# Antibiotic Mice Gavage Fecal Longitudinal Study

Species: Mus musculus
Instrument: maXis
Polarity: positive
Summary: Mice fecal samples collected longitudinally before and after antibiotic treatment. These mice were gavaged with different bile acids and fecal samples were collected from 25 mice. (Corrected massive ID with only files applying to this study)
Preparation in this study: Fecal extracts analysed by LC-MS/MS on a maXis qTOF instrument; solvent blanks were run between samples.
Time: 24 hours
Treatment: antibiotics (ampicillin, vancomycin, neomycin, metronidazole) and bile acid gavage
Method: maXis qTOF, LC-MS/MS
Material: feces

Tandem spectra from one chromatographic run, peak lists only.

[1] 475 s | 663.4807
121.1054:0.08
181.1051:0.06
206.0844:0.08
229.1438:0.12
235.1564:0.07
277.2182:0.07
347.2587:0.07
348.2901:0.08
349.2254:0.07
367.2468:0.05
377.2693:0.08
488.4200:0.07
661.4648:0.11
663.4836:1.00

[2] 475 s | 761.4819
101.0505:0.03
104.1117:0.03
119.0823:0.03
175.0767:0.03
177.1596:0.03
184.0752:0.17
185.0767:0.03
369.2521:0.03
410.2704:0.03
618.4161:0.03
664.4169:0.08
665.4278:0.03
667.4143:0.03
712.2012:0.03
717.4210:0.03
718.4875:0.03
719.4592:0.03
761.4821:1.00

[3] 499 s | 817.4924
86.0964:0.05
178.9035:0.05
184.0743:0.07
243.2054:0.05
248.2495:0.05
306.2866:0.05
358.2468:0.06
377.2650:0.08
378.2634:0.05
379.2821:1.00
380.2841:0.29
389.1731:0.10
415.1897:0.22
430.1577:0.06
445.1934:0.15
446.2110:0.06
447.1046:0.05
463.1517:0.05

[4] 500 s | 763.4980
147.1121:0.05
179.1173:0.04
184.0749:0.19
191.1866:0.04
263.2591:0.03
285.1291:0.03
287.1381:0.04
371.2546:0.07
379.2819:0.06
404.2950:0.07
405.2961:0.10
454.2185:0.03
519.3738:0.04
666.4400:0.05
745.4746:0.04
763.4971:1.00

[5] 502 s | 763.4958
121.1016:0.03
149.0514:0.04
152.1521:0.03
184.0736:0.09
185.0481:0.04
371.2049:0.03
379.2815:0.08
401.2672:0.04
405.2936:0.11
407.1597:0.03
408.2040:0.03
423.3176:0.03
620.4384:0.03
621.4382:0.05
666.4277:0.04
719.4667:0.03
761.5051:0.06
763.5007:1.00

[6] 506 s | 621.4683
125.9926:0.09
269.9315:0.06
289.9441:0.06
307.2272:0.10
333.9435:0.07
337.2359:0.71
338.2385:0.18
393.9801:0.09
415.9683:0.15
455.9960:0.09
475.9939:0.11
477.9925:0.25
478.9789:0.06
540.0094:0.57
541.0162:0.06
558.0135:0.18
559.0173:0.05
621.4736:1.00

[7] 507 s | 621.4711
289.9351:0.09
307.2167:0.11
331.9509:0.08
337.2331:0.36
338.2387:0.08
351.9633:0.08
352.9418:0.08
393.9664:0.24
413.9670:0.09
415.9669:0.10
455.9874:0.21
475.9944:0.15
477.9857:0.34
478.9807:0.09
519.9930:0.07
540.0046:1.00
558.0057:0.16
621.4726:0.61

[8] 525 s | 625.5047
223.1674:0.06
279.2365:0.06
393.9727:0.04
477.9860:0.09
540.0049:0.11
541.0227:0.05
559.0575:0.04
621.9536:0.07
622.0311:1.00
623.0266:0.35

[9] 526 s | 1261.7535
186.0753:0.07
204.0824:0.14
366.1380:1.00
367.1407:0.27

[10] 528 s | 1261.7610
138.0558:0.05
186.0729:0.10
204.0863:0.22
366.1369:1.00
367.1405:0.14
368.1490:0.04

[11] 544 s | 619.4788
182.1475:0.11
292.9321:0.13
321.2359:0.19
329.9579:0.17
331.9565:0.14
349.9684:0.11
351.9596:0.22
393.9680:0.35
413.9871:0.13
415.9697:0.21
455.9825:0.17
476.0006:0.21
477.9921:0.45
539.9396:0.15
540.0057:1.00
541.0085:0.17
558.0236:0.40
617.4828:0.17

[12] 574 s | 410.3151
95.0876:0.05
105.0707:0.07
107.0839:0.09
123.0827:0.07
133.0989:0.05
147.1172:0.05
150.0665:0.08
151.0744:1.00
152.0766:0.16
161.1262:0.06
163.0741:0.07
163.1109:0.05
177.0901:0.06
189.0918:0.22
191.1046:0.21
205.1184:0.11
215.1102:0.06
217.1158:0.06

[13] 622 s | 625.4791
111.0799:0.06
181.1190:0.05
182.9629:0.06
213.1664:0.06
223.0381:0.06
331.9509:0.10
351.9506:0.06
393.9735:0.11
415.9700:0.07
416.9649:0.06
455.9841:0.06
475.9970:0.06
477.9797:0.10
539.9362:0.05
540.0065:0.34
558.0164:0.09
622.0299:1.00
623.0305:0.34

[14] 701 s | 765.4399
101.0714:0.38
217.0429:0.05
337.2650:0.06
639.5014:1.00
640.5049:0.39

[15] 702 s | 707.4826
216.9232:0.05
303.2149:0.06
337.2753:0.07
359.2638:0.09
495.2665:0.20
496.2722:0.07
551.3296:0.10
552.3223:0.07
607.3889:0.10
608.3956:0.11
639.1414:0.05
639.3972:0.13
639.4943:1.00
640.4985:0.35
641.5008:0.15
663.4379:0.06
663.4723:0.07
664.4249:0.05

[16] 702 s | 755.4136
97.0763:0.07
135.0068:0.06
303.2240:0.09
639.3874:0.07
639.4991:1.00
640.4367:0.05
640.4980:0.48
641.4954:0.10
685.4215:0.06

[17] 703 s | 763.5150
101.0711:0.69
158.9629:0.05
337.2703:0.05
639.4961:1.00
640.5117:0.24

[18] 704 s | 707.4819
108.0888:0.06
216.9309:0.09
274.8769:0.05
287.1944:0.05
310.3203:0.06
355.4017:0.06
359.2533:0.06
439.2118:0.07
495.2719:0.30
551.3382:0.20
552.3484:0.11
607.3932:0.24
608.4036:0.19
639.4957:1.00
640.4216:0.05
640.5159:0.34
641.4901:0.10
663.4655:0.11

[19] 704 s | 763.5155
101.0703:1.00
102.0744:0.11
102.1295:0.04
337.2888:0.05
462.9604:0.06
532.0908:0.05
569.0509:0.04
639.4946:0.53
640.4955:0.13
641.4941:0.06

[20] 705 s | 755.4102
94.0638:0.06
337.2736:0.07
359.2513:0.11
559.5009:0.04
619.4743:0.04
639.4944:1.00
640.4825:0.26
685.4176:0.10

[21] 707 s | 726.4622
685.4362:1.00
686.4342:0.43
687.4286:0.10
